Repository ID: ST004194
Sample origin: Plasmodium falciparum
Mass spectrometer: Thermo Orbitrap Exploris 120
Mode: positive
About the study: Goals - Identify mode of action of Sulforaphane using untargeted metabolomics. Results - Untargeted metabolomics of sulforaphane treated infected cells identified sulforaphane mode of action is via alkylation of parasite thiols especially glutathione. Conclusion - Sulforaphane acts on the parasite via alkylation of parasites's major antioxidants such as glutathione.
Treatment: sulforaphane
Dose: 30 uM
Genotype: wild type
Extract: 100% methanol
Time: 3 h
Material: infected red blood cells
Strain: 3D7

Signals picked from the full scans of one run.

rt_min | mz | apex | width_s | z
2.72 | 700.218 | 2.7e6 | 9 | 3
2.72 | 627.798 | 2.6e6 | 17 | 2
2.72 | 627.598 | 2.4e6 | 14 | -
2.72 | 695.550 | 2.4e6 | 12 | -
2.72 | 648.410 | 2.3e6 | 13 | -
2.74 | 810.601 | 2.8e7 | 103 | 1
2.74 | 746.570 | 2.6e7 | 168 | -
2.74 | 84.510 | 2.6e7 | 21 | -
2.74 | 636.403 | 4.4e6 | 20 | -
2.74 | 760.548 | 4.3e6 | 49 | -
2.74 | 662.818 | 3.8e6 | 14 | -
2.74 | 680.651 | 3.7e6 | 16 | -
2.74 | 644.408 | 3.6e6 | 7 | -
2.74 | 654.013 | 3.4e6 | 15 | -
2.74 | 667.221 | 3.2e6 | 18 | -
2.74 | 700.441 | 3.0e6 | 7 | -
2.74 | 684.832 | 3.0e6 | 13 | -
2.74 | 745.593 | 2.8e6 | 129 | -
2.74 | 667.522 | 2.7e6 | 23 | -
2.74 | 645.509 | 2.6e6 | 9 | -
2.75 | 740.523 | 1.0e7 | 92 | -
2.75 | 676.328 | 3.3e6 | 6 | -
2.75 | 653.913 | 3.2e6 | 10 | -
2.75 | 640.805 | 3.2e6 | 23 | -
2.75 | 649.611 | 3.1e6 | 26 | -
2.75 | 685.766 | 2.9e6 | 12 | -
2.75 | 651.412 | 2.7e6 | 16 | -
2.75 | 719.897 | 2.4e6 | 22 | -
2.77 | 837.620 | 5.7e6 | 97 | -
2.77 | 767.542 | 4.8e6 | 86 | -
2.77 | 658.516 | 4.6e6 | 8 | -
2.77 | 667.322 | 3.7e6 | 16 | -
2.77 | 649.811 | 3.4e6 | 27 | -
2.77 | 685.544 | 2.8e6 | 26 | -
2.77 | 662.719 | 2.7e6 | 21 | -
2.78 | 632.100 | 3.5e6 | 12 | -
2.78 | 676.026 | 3.5e6 | 8 | -
2.78 | 645.108 | 2.8e6 | 10 | -
2.80 | 720.555 | 8.7e6 | 74 | -
2.80 | 658.416 | 4.4e6 | 17 | -
2.81 | 641.006 | 2.8e6 | 18 | -
2.81 | 632.401 | 2.6e6 | 10 | -
2.81 | 685.032 | 2.5e6 | 22 | -
2.83 | 695.438 | 2.8e6 | 26 | -
2.83 | 689.535 | 2.6e6 | 10 | -
2.83 | 680.874 | 2.6e6 | 11 | -
2.83 | 666.199 | 2.5e6 | 7 | -
2.83 | 645.610 | 2.4e6 | 6 | -
2.84 | 689.560 | 2.9e6 | 60 | -
2.84 | 667.623 | 2.6e6 | 6 | -
2.86 | 84.510 | 2.8e7 | 7 | -
2.86 | 84.622 | 1.3e7 | 28 | -
2.86 | 836.616 | 1.0e7 | 109 | -
2.86 | 701.560 | 3.6e6 | 50 | -
2.86 | 649.510 | 2.6e6 | 10 | -
2.86 | 690.435 | 2.3e6 | 31 | -
2.87 | 787.604 | 5.1e7 | 129 | -
2.87 | 760.539 | 4.5e6 | 111 | -
2.87 | 721.558 | 3.5e6 | 96 | -
2.89 | 730.575 | 3.5e6 | 153 | -
2.89 | 627.698 | 2.6e6 | 6 | -
2.94 | 737.579 | 2.8e6 | 108 | -
2.94 | 724.901 | 2.4e6 | 8 | -
2.95 | 760.585 | 6.0e8 | 122 | 1
2.95 | 786.601 | 1.0e8 | 128 | -
2.95 | 84.510 | 2.8e7 | 9 | -
2.95 | 87.401 | 4.9e6 | 55 | -
2.95 | 675.544 | 3.8e6 | 58 | 1
2.97 | 680.629 | 2.5e6 | 6 | -
2.98 | 703.575 | 4.2e7 | 71 | 1
2.98 | 747.573 | 1.2e7 | 163 | -
3.01 | 84.733 | 3.2e6 | 114 | -
3.07 | 716.523 | 1.1e7 | 116 | -
3.07 | 87.512 | 2.5e6 | 62 | -
3.10 | 84.510 | 2.7e7 | 8 | -
3.13 | 524.371 | 2.3e6 | 25 | -
3.16 | 81.045 | 2.5e6 | 236 | -
3.21 | 207.159 | 1.7e7 | 15 | 1
3.21 | 736.576 | 1.4e7 | 124 | -
3.22 | 87.625 | 6.5e6 | 46 | -
3.22 | 251.185 | 4.1e6 | 16 | -
3.24 | 224.186 | 5.8e6 | 17 | 1
3.25 | 496.340 | 3.4e6 | 22 | 1
3.28 | 304.285 | 1.5e7 | 17 | 1
3.28 | 226.180 | 2.7e6 | 8 | -
3.30 | 244.191 | 2.4e6 | 8 | -
3.31 | 84.622 | 1.1e7 | 6 | -
3.33 | 400.342 | 2.7e6 | 19 | -
3.34 | 340.260 | 3.1e7 | 12 | 2
3.36 | 679.512 | 8.7e7 | 9 | 1
3.36 | 75.502 | 4.1e6 | 9 | -
3.36 | 388.254 | 2.9e6 | 5 | -
3.38 | 453.344 | 2.6e8 | 5 | 1
3.38 | 470.370 | 1.2e7 | 5 | 1
3.38 | 344.228 | 9.0e6 | 4 | 1
3.38 | 283.175 | 4.3e6 | 4 | -
3.38 | 413.289 | 3.9e6 | 4 | 2
3.38 | 696.538 | 2.9e6 | 9 | 1
3.39 | 599.402 | 2.8e7 | 4 | 1
3.39 | 239.149 | 1.5e7 | 4 | 1
3.39 | 530.282 | 1.4e7 | 5 | 1
3.39 | 300.202 | 8.3e6 | 4 | 1
3.39 | 476.250 | 7.3e6 | 5 | 1
3.39 | 361.140 | 6.9e6 | 4 | 1
3.39 | 636.336 | 6.4e6 | 4 | 1
3.39 | 256.176 | 4.8e6 | 4 | -
3.39 | 242.102 | 2.6e6 | 5 | -
3.41 | 373.233 | 2.5e8 | 5 | 1
3.41 | 462.349 | 1.3e7 | 5 | 2
3.41 | 355.223 | 3.5e6 | 4 | -
3.42 | 227.175 | 5.1e7 | 16 | 1
3.42 | 84.622 | 1.1e7 | 5 | -
3.42 | 697.523 | 6.6e6 | 9 | 1
3.44 | 349.265 | 8.8e6 | 9 | 2
3.50 | 84.510 | 2.7e7 | 10 | -
3.50 | 84.622 | 1.2e7 | 5 | -
3.50 | 369.352 | 7.1e6 | 17 | 1
3.50 | 87.625 | 7.0e6 | 9 | -
3.50 | 742.539 | 6.8e6 | 126 | -
3.50 | 87.401 | 4.6e6 | 10 | -
3.50 | 87.736 | 3.7e6 | 52 | -
3.51 | 178.035 | 7.9e6 | 48 | -
3.57 | 212.095 | 2.3e7 | 19 | -
3.62 | 87.401 | 4.8e6 | 5 | -
3.63 | 734.570 | 1.3e8 | 128 | 1
3.63 | 762.594 | 8.8e7 | 144 | -
3.63 | 84.510 | 2.8e7 | 18 | -
3.63 | 774.601 | 2.7e7 | 133 | -
3.63 | 84.622 | 1.3e7 | 10 | -
3.63 | 812.617 | 1.2e7 | 130 | 1
3.63 | 768.554 | 9.9e6 | 140 | 1
3.63 | 87.625 | 8.5e6 | 10 | -
3.63 | 81.619 | 6.4e6 | 73 | -
3.63 | 744.590 | 6.3e6 | 125 | -
3.63 | 717.526 | 5.7e6 | 100 | -
3.63 | 87.736 | 4.2e6 | 10 | -
3.63 | 760.631 | 3.6e6 | 76 | -
3.63 | 743.542 | 3.3e6 | 126 | -
3.63 | 776.608 | 3.2e6 | 137 | -
3.63 | 81.731 | 2.8e6 | 120 | -
3.63 | 87.512 | 2.4e6 | 64 | -
3.81 | 212.095 | 2.3e7 | 6 | -
3.86 | 87.736 | 4.6e6 | 4 | -
3.88 | 84.622 | 1.1e7 | 20 | -
3.88 | 87.401 | 4.4e6 | 12 | -
3.94 | 84.510 | 2.3e7 | 5 | -
3.95 | 87.736 | 4.6e6 | 10 | -
3.98 | 212.095 | 2.3e7 | 50 | 1
3.98 | 638.572 | 6.9e6 | 75 | -
4.04 | 117.139 | 2.7e6 | 36 | -
4.06 | 636.557 | 3.4e6 | 67 | 1
4.07 | 87.625 | 9.6e6 | 26 | -
4.07 | 87.401 | 4.1e6 | 17 | -
4.09 | 639.576 | 3.0e6 | 64 | -
4.10 | 752.559 | 6.8e6 | 118 | -
4.10 | 612.557 | 4.6e6 | 73 | -
4.18 | 749.590 | 3.7e6 | 137 | -
4.21 | 753.563 | 3.3e6 | 89 | 1
4.23 | 788.616 | 2.4e8 | 131 | 1
4.23 | 718.539 | 3.8e7 | 130 | 1
4.23 | 763.604 | 2.4e7 | 120 | 1
4.23 | 744.555 | 1.4e7 | 152 | 1
4.23 | 775.604 | 1.2e7 | 139 | -
4.23 | 87.625 | 1.1e7 | 18 | -
4.23 | 748.587 | 8.6e6 | 133 | -
4.23 | 87.736 | 5.3e6 | 17 | -
4.23 | 746.603 | 3.1e6 | 127 | -
4.27 | 84.622 | 8.8e6 | 8 | -
4.27 | 87.401 | 3.5e6 | 37 | -
4.39 | 87.736 | 4.8e6 | 5 | -
4.39 | 640.589 | 3.9e6 | 60 | -
4.39 | 802.632 | 2.9e6 | 95 | -
4.44 | 81.619 | 4.0e6 | 38 | -
4.44 | 79.021 | 3.3e6 | 18 | -
4.45 | 648.629 | 6.6e6 | 79 | -
4.47 | 720.550 | 2.9e6 | 15 | -
4.47 | 816.649 | 2.7e6 | 98 | -
4.61 | 79.021 | 4.8e6 | 11 | -
4.64 | 178.035 | 7.6e6 | 32 | -
4.65 | 649.633 | 3.1e6 | 75 | -
4.65 | 720.551 | 2.6e6 | 18 | -
4.78 | 79.021 | 5.8e6 | 12 | -
4.84 | 212.095 | 1.4e7 | 40 | -
4.84 | 84.510 | 9.5e6 | 17 | -
4.88 | 79.021 | 5.3e6 | 8 | -
5.08 | 79.021 | 5.4e6 | 5 | -
5.09 | 178.035 | 1.4e7 | 29 | -
5.14 | 79.021 | 5.7e6 | 4 | -
5.20 | 900.801 | 4.5e6 | 90 | -
5.20 | 896.770 | 4.2e6 | 87 | -
5.20 | 922.786 | 2.9e6 | 76 | -
5.22 | 898.786 | 5.7e6 | 91 | 1
5.22 | 81.045 | 2.4e6 | 9 | -
5.22 | 848.770 | 2.4e6 | 91 | 1
5.28 | 876.801 | 6.1e6 | 97 | 1
5.28 | 874.786 | 5.7e6 | 89 | 1
5.28 | 924.801 | 3.6e6 | 87 | 1
5.28 | 902.817 | 3.3e6 | 90 | -
5.28 | 901.805 | 2.8e6 | 81 | -
5.28 | 897.773 | 2.7e6 | 80 | -
5.29 | 872.770 | 4.5e6 | 90 | 1
5.31 | 178.035 | 1.5e7 | 11 | -
5.45 | 130.159 | 3.5e6 | 21 | -
5.55 | 130.159 | 4.4e6 | 6 | -
5.61 | 178.035 | 2.1e7 | 34 | -
5.61 | 79.021 | 7.4e6 | 35 | -
5.61 | 130.159 | 4.3e6 | 5 | -
5.67 | 788.545 | 3.0e6 | 78 | 1
5.69 | 790.560 | 5.9e6 | 81 | 1
5.69 | 84.510 | 4.9e6 | 9 | -
5.69 | 114.037 | 3.1e6 | 65 | 1
5.70 | 130.159 | 5.0e6 | 6 | 1
5.70 | 81.045 | 2.6e6 | 29 | -
5.76 | 130.159 | 5.0e6 | 16 | -
5.78 | 79.021 | 5.4e6 | 20 | -
5.78 | 81.045 | 2.4e6 | 4 | 1
5.99 | 81.045 | 3.1e6 | 36 | -
6.04 | 84.510 | 3.8e6 | 9 | -
6.05 | 811.669 | 7.3e6 | 169 | -
6.05 | 785.653 | 4.6e6 | 51 | -
6.08 | 759.638 | 2.9e6 | 38 | 1
6.10 | 703.575 | 6.6e7 | 21 | 1
6.10 | 813.684 | 6.4e7 | 116 | 1
6.10 | 815.699 | 5.7e7 | 51 | 1
6.10 | 787.669 | 2.4e7 | 40 | 1
6.10 | 731.607 | 9.4e6 | 31 | 1
6.10 | 675.544 | 5.4e6 | 14 | 1
6.10 | 801.685 | 4.6e6 | 38 | 1
6.10 | 812.672 | 3.8e6 | 167 | -
6.10 | 78.176 | 3.1e6 | 21 | -
6.10 | 701.560 | 3.1e6 | 20 | 1
6.10 | 90.410 | 3.0e6 | 66 | -
6.11 | 401.265 | 7.4e6 | 61 | -
6.11 | 689.560 | 4.0e6 | 18 | 1
6.11 | 75.502 | 3.8e6 | 4 | -
6.11 | 841.716 | 3.7e6 | 81 | 1
6.13 | 426.358 | 3.1e6 | 9 | 1
6.13 | 75.613 | 2.9e6 | 4 | -
6.14 | 75.502 | 1.4e7 | 2 | -
6.14 | 79.021 | 5.7e6 | 5 | -
6.16 | 400.342 | 4.4e6 | 8 | 1
6.17 | 453.343 | 2.0e9 | 5 | 1
6.17 | 387.249 | 1.7e8 | 5 | 1
6.17 | 524.371 | 4.9e6 | 5 | 1
6.17 | 522.356 | 2.8e6 | 5 | 1
6.17 | 484.386 | 2.8e6 | 4 | -
6.17 | 680.476 | 2.6e6 | 5 | -
6.17 | 715.117 | 2.4e6 | 5 | -
6.19 | 679.512 | 1.1e9 | 5 | 1
6.19 | 227.175 | 2.4e8 | 5 | 1
6.19 | 470.370 | 1.1e8 | 5 | 1
6.19 | 75.502 | 5.3e7 | 5 | -
6.19 | 696.538 | 3.6e7 | 5 | 1
6.19 | 75.613 | 2.2e7 | 5 | -
6.19 | 613.417 | 1.7e7 | 5 | 1
6.19 | 524.299 | 8.6e6 | 4 | 1
6.19 | 202.078 | 8.4e6 | 6 | 1
6.19 | 496.340 | 6.7e6 | 5 | 1
6.19 | 475.326 | 5.4e6 | 5 | 1
6.19 | 75.725 | 4.0e6 | 4 | -
6.19 | 466.329 | 3.7e6 | 5 | 1
6.19 | 454.295 | 3.0e6 | 4 | -
6.19 | 480.345 | 3.0e6 | 5 | 1
6.19 | 482.361 | 2.7e6 | 4 | -
6.19 | 343.296 | 2.7e6 | 5 | -
6.19 | 435.334 | 2.4e6 | 4 | 1
6.20 | 905.680 | 7.6e6 | 5 | 1
6.20 | 701.494 | 5.6e6 | 5 | 1
6.20 | 526.314 | 5.0e6 | 4 | -
6.20 | 444.405 | 3.6e6 | 4 | -
6.20 | 355.064 | 3.2e6 | 3 | -
6.20 | 636.335 | 2.7e6 | 3 | -
6.20 | 124.087 | 2.6e6 | 6 | -
6.20 | 598.418 | 2.4e6 | 4 | -
6.22 | 430.389 | 3.3e7 | 7 | 1
6.22 | 428.374 | 2.5e7 | 6 | 1
6.22 | 476.250 | 2.3e7 | 4 | 1
6.22 | 453.845 | 2.0e7 | 6 | 1
6.22 | 530.282 | 1.9e7 | 4 | 1
6.22 | 599.402 | 1.7e7 | 4 | 1
6.22 | 416.374 | 8.6e6 | 6 | 1
6.22 | 298.097 | 6.6e6 | 4 | -
6.22 | 123.055 | 5.8e6 | 4 | -
6.22 | 332.331 | 4.3e6 | 6 | -
6.22 | 372.249 | 4.0e6 | 4 | -
6.22 | 825.570 | 3.2e6 | 3 | -
6.22 | 227.677 | 3.1e6 | 6 | -
6.22 | 302.305 | 2.5e6 | 7 | -
6.22 | 371.265 | 2.4e6 | 4 | -
6.23 | 340.260 | 1.2e8 | 13 | 2
6.23 | 413.289 | 4.1e6 | 4 | 2
6.23 | 615.180 | 2.9e6 | 7 | 1
6.25 | 402.358 | 4.9e7 | 12 | 1
6.30 | 758.570 | 6.8e6 | 61 | -
6.30 | 784.586 | 3.0e6 | 60 | -
6.30 | 84.510 | 2.4e6 | 61 | -
6.31 | 762.601 | 8.9e6 | 46 | -
6.31 | 774.601 | 2.9e6 | 50 | -
6.33 | 787.605 | 4.0e6 | 57 | -
6.37 | 130.159 | 7.9e6 | 21 | 1
6.43 | 170.081 | 1.9e7 | 10 | 1
6.54 | 178.035 | 9.7e6 | 20 | -
6.55 | 171.113 | 2.5e6 | 23 | -
6.63 | 118.086 | 2.7e6 | 23 | -
6.69 | 247.144 | 4.8e7 | 14 | 1
6.69 | 188.071 | 7.0e6 | 13 | 1
6.80 | 178.035 | 1.1e7 | 16 | -
6.81 | 171.113 | 2.8e6 | 8 | -
6.99 | 171.113 | 2.9e6 | 5 | -
7.05 | 302.150 | 4.1e6 | 23 | 1
7.05 | 75.502 | 3.6e6 | 13 | -
7.05 | 343.161 | 3.0e6 | 15 | 1
7.12 | 90.091 | 2.8e6 | 75 | 1
7.19 | 299.055 | 4.1e6 | 15 | 1
7.21 | 414.235 | 6.4e6 | 15 | 1
7.27 | 75.502 | 3.7e6 | 7 | -
7.31 | 218.139 | 9.6e6 | 13 | 1
7.36 | 75.502 | 4.0e6 | 6 | -
7.37 | 373.233 | 3.6e7 | 29 | 1
7.37 | 171.113 | 3.1e6 | 15 | -
7.39 | 241.155 | 9.9e6 | 15 | 1
7.45 | 349.265 | 2.8e6 | 39 | -
7.46 | 229.155 | 5.9e6 | 15 | 1
7.46 | 343.198 | 2.9e6 | 17 | -
7.72 | 655.297 | 7.1e6 | 16 | 1
7.74 | 417.198 | 2.5e7 | 17 | 1
7.74 | 239.098 | 2.3e6 | 18 | -
7.75 | 334.223 | 2.9e6 | 12 | 1
7.78 | 75.502 | 3.5e6 | 62 | -
7.81 | 404.185 | 1.2e7 | 12 | 1
7.81 | 239.098 | 4.0e6 | 15 | -
7.83 | 166.086 | 1.5e7 | 13 | 1
7.84 | 120.081 | 2.5e6 | 13 | -
7.86 | 224.128 | 5.0e6 | 22 | -
7.87 | 262.165 | 4.0e6 | 12 | 1
7.98 | 440.251 | 4.6e6 | 16 | -
8.00 | 137.046 | 4.7e7 | 12 | 1
8.15 | 132.102 | 1.0e7 | 4 | -
8.16 | 239.095 | 5.9e6 | 13 | -
8.16 | 239.118 | 3.4e6 | 21 | -
8.19 | 239.093 | 3.0e6 | 12 | -
8.19 | 954.903 | 2.8e6 | 21 | -
8.21 | 239.098 | 1.2e7 | 15 | -
8.21 | 239.121 | 3.0e6 | 19 | -
8.21 | 477.182 | 2.8e6 | 25 | -
8.22 | 240.109 | 1.5e8 | 19 | 1
8.22 | 241.102 | 7.5e7 | 26 | 1
8.22 | 204.123 | 5.7e7 | 14 | 1
8.22 | 480.204 | 7.6e6 | 25 | -
8.22 | 239.116 | 5.6e6 | 24 | -
8.22 | 239.088 | 2.8e6 | 18 | -
8.25 | 953.403 | 2.1e7 | 24 | 1
8.25 | 370.201 | 2.1e7 | 14 | 1
8.25 | 479.210 | 9.8e6 | 26 | -
8.25 | 717.300 | 9.7e6 | 25 | 1
8.25 | 240.103 | 7.7e6 | 24 | -
8.25 | 953.904 | 6.0e6 | 23 | 2
8.25 | 834.353 | 5.5e6 | 22 | 1
8.27 | 132.102 | 2.5e7 | 10 | 1
8.27 | 86.096 | 5.9e6 | 14 | -
8.27 | 477.187 | 2.4e6 | 15 | -
8.29 | 202.078 | 8.1e6 | 26 | 1
8.30 | 477.205 | 5.1e8 | 26 | 1
8.30 | 715.304 | 8.0e7 | 25 | 1
8.30 | 241.109 | 1.1e7 | 24 | 1
8.30 | 240.106 | 7.3e6 | 16 | -
8.30 | 79.479 | 3.8e6 | 19 | -
8.30 | 834.854 | 3.6e6 | 24 | 2
8.35 | 239.106 | 1.7e9 | 26 | -
8.35 | 477.223 | 2.9e6 | 25 | -
8.41 | 240.109 | 1.2e8 | 7 | -
8.41 | 118.086 | 9.4e6 | 5 | -
8.41 | 261.145 | 3.3e6 | 17 | 1
8.42 | 284.164 | 4.9e6 | 53 | -
8.48 | 118.086 | 3.0e7 | 5 | -
8.50 | 450.194 | 2.6e7 | 65 | 1
8.50 | 75.502 | 3.7e6 | 6 | -
8.50 | 737.286 | 3.6e6 | 61 | -
8.50 | 688.293 | 2.4e6 | 62 | -
8.51 | 90.091 | 2.6e6 | 11 | -
8.53 | 118.086 | 5.8e7 | 3 | -
8.54 | 132.102 | 2.8e7 | 5 | -
8.54 | 371.204 | 2.3e6 | 8 | -
8.57 | 119.090 | 4.1e6 | 13 | 1
8.59 | 212.095 | 1.0e8 | 32 | -
8.60 | 132.102 | 5.2e7 | 4 | -
8.60 | 384.188 | 7.0e6 | 15 | 1
8.62 | 118.086 | 7.1e7 | 12 | -
8.62 | 86.096 | 1.6e7 | 6 | 1
8.65 | 132.102 | 6.0e7 | 8 | 1
8.68 | 86.096 | 1.7e7 | 5 | -
8.72 | 86.096 | 1.3e7 | 5 | -
8.72 | 187.108 | 8.3e6 | 6 | -
8.85 | 166.107 | 1.1e7 | 10 | 1
8.85 | 104.071 | 2.9e6 | 23 | -
8.86 | 178.035 | 1.7e7 | 37 | 1
8.86 | 188.128 | 5.7e6 | 8 | 1
8.86 | 171.113 | 3.4e6 | 32 | 1
8.86 | 90.091 | 3.3e6 | 34 | 1
8.86 | 75.502 | 3.1e6 | 10 | -
